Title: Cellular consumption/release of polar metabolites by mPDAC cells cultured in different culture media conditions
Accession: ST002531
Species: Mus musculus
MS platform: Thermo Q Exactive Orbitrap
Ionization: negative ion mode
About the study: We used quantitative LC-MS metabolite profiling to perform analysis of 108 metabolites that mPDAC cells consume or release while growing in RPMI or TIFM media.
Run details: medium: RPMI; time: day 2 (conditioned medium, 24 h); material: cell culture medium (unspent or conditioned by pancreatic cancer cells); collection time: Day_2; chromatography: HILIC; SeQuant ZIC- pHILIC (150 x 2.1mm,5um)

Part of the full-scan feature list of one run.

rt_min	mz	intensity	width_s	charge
5.47	111.021	4.1e4	47	-
5.47	148.009	2.9e4	19	-
5.47	275.937	2.7e4	38	-
5.47	204.066	2.6e4	19	-
5.47	865.172	2.1e4	23	-
5.47	248.056	2.0e4	24	-
5.49	173.103	5.3e4	16	-
5.51	260.061	5.8e4	17	-
5.51	187.063	3.8e4	14	-
5.53	416.017	3.2e4	17	-
5.53	423.998	2.9e4	6	-
5.55	192.034	2.4e4	18	-
5.55	166.019	1.9e4	14	-
5.57	265.077	3.7e4	18	-
5.57	170.033	3.1e4	14	-
5.57	412.095	2.0e4	35	-
5.57	93.010	2.0e4	28	-
5.59	115.004	3.2e4	13	-
5.59	190.020	2.7e4	18	-
5.59	253.077	2.1e4	12	-
5.59	163.063	2.0e4	13	-
5.61	181.052	5.3e4	16	-
5.61	137.987	2.4e4	7	-
5.61	137.967	2.2e4	12	-
5.61	176.896	2.1e4	30	-
5.63	76.971	1.5e5	20	-
5.63	126.020	6.4e4	5	-
5.63	499.153	3.0e4	25	-
5.63	638.099	2.6e4	32	-
5.65	208.063	5.6e4	22	-
5.65	347.013	2.5e4	12	-
5.67	188.094	5.0e4	49	-
5.67	270.891	3.8e4	35	-
5.67	105.003	2.8e4	37	-
5.67	233.976	2.3e4	35	-
5.67	104.004	2.1e4	11	-
5.69	290.896	2.8e4	36	-
5.69	125.901	2.6e4	30	-
5.71	170.998	2.1e5	42	-
5.71	192.913	1.2e5	38	-
